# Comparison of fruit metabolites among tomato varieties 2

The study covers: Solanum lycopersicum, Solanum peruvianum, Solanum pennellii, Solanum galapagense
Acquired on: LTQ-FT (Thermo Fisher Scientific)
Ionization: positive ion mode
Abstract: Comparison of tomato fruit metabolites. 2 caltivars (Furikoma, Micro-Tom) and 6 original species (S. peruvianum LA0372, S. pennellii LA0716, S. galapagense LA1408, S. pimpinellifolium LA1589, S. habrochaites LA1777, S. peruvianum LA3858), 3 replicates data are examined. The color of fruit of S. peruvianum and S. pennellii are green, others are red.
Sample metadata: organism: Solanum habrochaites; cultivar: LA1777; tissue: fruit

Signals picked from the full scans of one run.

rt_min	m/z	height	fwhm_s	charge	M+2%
6.85	981.475	2.5e4	9	2	-
6.85	518.228	2.2e4	7	-	-
6.85	198.185	1.2e4	23	-	-
6.93	664.115	7.1e4	6	-	-
6.98	366.284	6.8e4	11	-	-
6.98	340.123	2.1e4	5	-	-
7.01	324.238	2.8e4	7	-	-
7.03	343.123	1.4e4	26	-	-
7.06	339.147	4.5e4	12	1	-
7.06	811.917	2.2e4	18	-	-
7.06	378.026	1.2e4	12	-	-
7.12	723.193	2.4e4	16	-	-
7.15	236.184	2.8e4	55	-	-
7.20	294.263	2.3e4	16	-	-
7.20	381.035	1.4e4	19	-	-
7.23	195.087	1.4e4	8	-	-
7.25	360.149	6.7e4	41	1	-
7.25	213.097	8.3e3	15	-	-
7.25	810.932	8.0e3	18	-	-
7.28	339.158	2.3e4	14	-	-
7.28	322.294	1.9e4	9	-	-
7.28	810.371	1.4e4	39	-	-
7.31	811.415	6.2e4	44	-	-
7.31	115.087	1.8e4	29	-	-
7.33	611.285	2.4e4	43	-	-
7.33	555.094	1.3e4	10	-	-
7.36	378.029	1.6e4	13	-	-
7.36	266.232	1.4e4	32	-	-
7.36	376.045	7.2e3	18	-	-
7.39	810.874	1.2e4	34	-	-
7.39	376.028	1.1e4	53	-	-
7.42	379.038	4.5e4	89	-	-
7.42	492.173	2.7e4	13	-	-
7.42	609.289	2.4e4	26	-	-
7.42	811.915	1.9e4	18	-	-
7.42	609.258	1.9e4	36	-	-
7.42	377.035	6.2e3	19	-	-
7.42	810.432	5.9e3	10	-	-
7.44	150.058	4.1e4	10	-	-
7.44	398.256	1.5e4	8	-	-
7.44	309.997	9.9e3	18	-	-
7.44	252.217	8.6e3	22	-	-
7.44	378.043	7.3e3	24	-	-
7.47	381.035	1.6e4	22	-	-
7.47	195.087	1.3e4	15	-	-
7.47	1118.716	1.1e4	18	-	-
7.47	818.909	8.7e3	16	-	-
7.52	308.000	1.4e4	15	-	-
7.52	540.945	1.3e4	17	-	-
7.52	287.221	9.4e3	15	-	-
7.55	210.061	5.2e4	8	-	-
7.55	573.105	2.7e4	18	-	-
7.55	552.176	2.6e4	16	-	-
7.55	198.185	1.6e4	41	-	-
7.58	234.061	3.6e4	8	-	-
7.58	342.085	1.6e4	11	-	-
7.60	906.427	2.6e4	113	2	-
7.60	1103.699	1.4e4	155	-	-
7.60	391.284	1.4e4	31	-	-
7.63	1101.692	5.4e4	311	-	-
7.66	409.019	4.6e4	83	-	-
7.66	601.045	2.2e4	59	-	-
7.66	378.038	2.0e4	63	-	-
7.66	619.056	1.4e4	56	-	-
7.69	308.021	1.3e4	12	-	-
7.72	210.061	7.1e4	10	-	-
7.72	249.206	5.2e4	18	-	-
7.72	402.087	4.0e4	12	-	-
7.72	786.140	1.3e4	33	-	-
7.72	207.159	1.3e4	40	-	-
7.72	1002.941	1.1e4	43	-	-
7.75	599.057	1.6e4	41	-	-
7.77	801.306	1.8e4	99	-	-
7.77	195.088	1.7e4	32	-	-
7.77	500.549	1.2e4	29	-	-
7.77	610.259	7.8e3	15	-	-
7.77	239.212	7.0e3	45	-	-
7.77	810.870	5.7e3	26	-	-
7.80	210.061	7.4e4	12	-	-
7.80	404.034	2.9e4	17	-	-
7.80	823.034	8.6e3	40	-	-
7.80	407.031	7.8e3	45	-	-
7.83	1153.166	1.5e4	23	-	-
7.86	193.034	5.2e4	16	-	-
7.86	249.206	4.8e4	31	-	-
7.86	769.114	2.9e4	31	-	-
7.86	198.185	1.4e4	23	-	-
7.86	256.043	1.0e4	14	-	-
7.86	802.310	9.8e3	31	-	-
7.89	193.034	5.3e4	16	-	-
7.89	500.048	3.3e4	43	-	-
7.89	324.207	1.4e4	79	-	-
7.89	1098.955	9.2e3	12	-	-
7.92	385.061	5.6e4	19	-	-
7.92	692.074	1.9e4	29	-	-
7.95	437.972	2.1e4	31	-	-
7.95	577.087	2.0e4	30	-	-
7.95	207.159	1.2e4	17	-	-
7.95	163.060	1.1e4	9	-	-
7.95	1153.668	1.0e4	19	-	-
